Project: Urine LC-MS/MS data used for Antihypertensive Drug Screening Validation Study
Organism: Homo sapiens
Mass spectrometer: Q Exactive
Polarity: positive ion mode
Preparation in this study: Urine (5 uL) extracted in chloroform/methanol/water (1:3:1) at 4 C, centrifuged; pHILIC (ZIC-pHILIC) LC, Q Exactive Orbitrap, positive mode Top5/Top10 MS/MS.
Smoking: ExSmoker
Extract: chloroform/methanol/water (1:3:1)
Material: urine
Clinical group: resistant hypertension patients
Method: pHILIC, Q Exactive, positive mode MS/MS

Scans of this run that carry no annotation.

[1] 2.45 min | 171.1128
55.055[847];57.057[884];72.045[2498];84.081[331];89.071[1042];108.080[724];125.108[10000];171.113[7964]

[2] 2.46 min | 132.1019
70.065[6025];72.081[3516];88.076[10000];114.092[1675];132.103[2939]

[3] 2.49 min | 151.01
64.927[4956];89.060[1749];127.996[10000];141.888[486];151.011[3044]

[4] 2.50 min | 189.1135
62.982[1343];64.927[326];66.034[3955];105.854[334];107.060[10000];148.087[3994];189.113[6431]

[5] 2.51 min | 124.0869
83.061[1765];89.946[227];107.060[279];124.087[10000]

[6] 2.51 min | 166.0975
83.060[1037];124.087[10000];149.071[339];166.098[1487]

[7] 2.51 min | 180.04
54.899[303];56.965[10000];97.991[381];105.033[634];107.072[432];116.002[2328];134.012[357]

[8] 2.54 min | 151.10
56.051[373];64.927[4500];81.045[414];89.059[868];90.022[373];123.965[526];127.996[10000]

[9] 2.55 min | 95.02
53.998[10000];54.034[8369];68.050[309]

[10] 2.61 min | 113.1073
56.050[502];58.065[928];70.065[10000];72.080[734];80.050[407];81.057[501];95.060[816];96.081[5435];113.107[3015]

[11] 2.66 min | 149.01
59.049[461];62.929[5674];73.065[548];107.987[314];121.967[417];125.997[10000]

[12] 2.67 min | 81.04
53.998[3792];54.034[10000]

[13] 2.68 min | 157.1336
58.065[602];70.065[4478];72.081[648];88.075[620];96.081[2487];113.107[10000];114.091[1299];157.134[833]

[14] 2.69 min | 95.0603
53.998[10000];54.034[7842];95.060[2366]

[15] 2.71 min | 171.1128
55.055[838];57.057[933];72.045[2717];83.086[392];84.081[875];89.071[853];108.080[716];112.076[343];125.108[10000];171.113[8682]

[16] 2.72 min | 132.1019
58.065[321];59.019[312];70.065[4631];72.081[3447];88.076[10000];114.091[2551];132.102[2708]

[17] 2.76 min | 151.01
64.927[6304];68.048[349];89.059[953];122.082[394];123.965[590];127.995[10000];151.011[2148]

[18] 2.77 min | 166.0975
83.061[1260];124.086[10000];125.070[336];166.097[1418]

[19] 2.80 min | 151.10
64.928[4456];69.903[463];70.008[384];89.060[924];104.013[402];123.965[466];127.996[10000];137.819[475];138.105[486]

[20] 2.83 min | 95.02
53.998[10000];54.034[6367]

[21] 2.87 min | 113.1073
53.039[345];56.050[577];58.065[939];70.065[10000];72.081[312];81.057[342];95.060[1440];96.081[5620];113.107[3467]

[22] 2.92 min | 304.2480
53.002[572];55.054[1204];69.070[7222];91.054[544];111.116[10000];199.168[1328]

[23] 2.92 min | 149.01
59.049[314];62.929[5078];73.064[969];121.967[1025];125.998[10000];149.014[2262]

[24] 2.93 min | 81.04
53.998[4119];54.034[10000]

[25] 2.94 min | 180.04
56.965[10000];68.065[331];97.991[628];105.033[851];116.002[1915]

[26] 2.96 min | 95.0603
53.998[10000];54.034[6958];95.060[1851]

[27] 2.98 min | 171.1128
55.055[1223];57.058[1412];72.045[3521];83.086[331];84.081[919];89.071[1077];108.081[1183];125.108[10000];126.092[311];171.113[9800]

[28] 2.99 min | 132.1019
60.979[382];70.065[6514];72.080[2983];88.075[10000];103.858[453];103.914[420];114.091[2373];120.998[434];124.005[424];132.102[2947]

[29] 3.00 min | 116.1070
55.055[1003];56.058[907];57.058[301];70.065[386];72.081[10000];73.084[2002];98.097[540];116.107[973]

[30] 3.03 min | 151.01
64.927[5029];89.060[877];123.965[634];125.047[452];127.995[10000];151.011[1801]

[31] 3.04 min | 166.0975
83.061[1220];124.086[10000];125.072[370];149.071[356];166.096[1671]

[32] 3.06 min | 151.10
50.901[364];64.927[5078];78.066[413];89.060[2186];123.965[664];125.052[494];127.996[10000];143.882[547]

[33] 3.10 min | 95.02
53.998[10000];54.034[8037]

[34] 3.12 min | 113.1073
58.066[1237];70.065[10000];72.080[334];81.057[747];95.060[1100];96.081[6616];113.107[3354]

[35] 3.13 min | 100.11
55.054[10000];58.029[1585];72.081[1420];83.085[7225];100.112[5649]

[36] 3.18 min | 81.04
53.998[3955];54.034[10000]

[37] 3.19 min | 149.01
59.049[414];62.929[5283];73.065[438];121.967[479];125.997[10000];149.014[2211]

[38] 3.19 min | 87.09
53.892[1542];70.065[10000];79.094[1331]

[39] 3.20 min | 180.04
56.965[10000];97.991[375];105.033[728];116.002[1453];154.881[352]

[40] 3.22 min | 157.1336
58.065[822];70.065[4656];72.081[994];88.075[690];96.081[2585];113.107[10000];114.091[1448];157.134[1055]
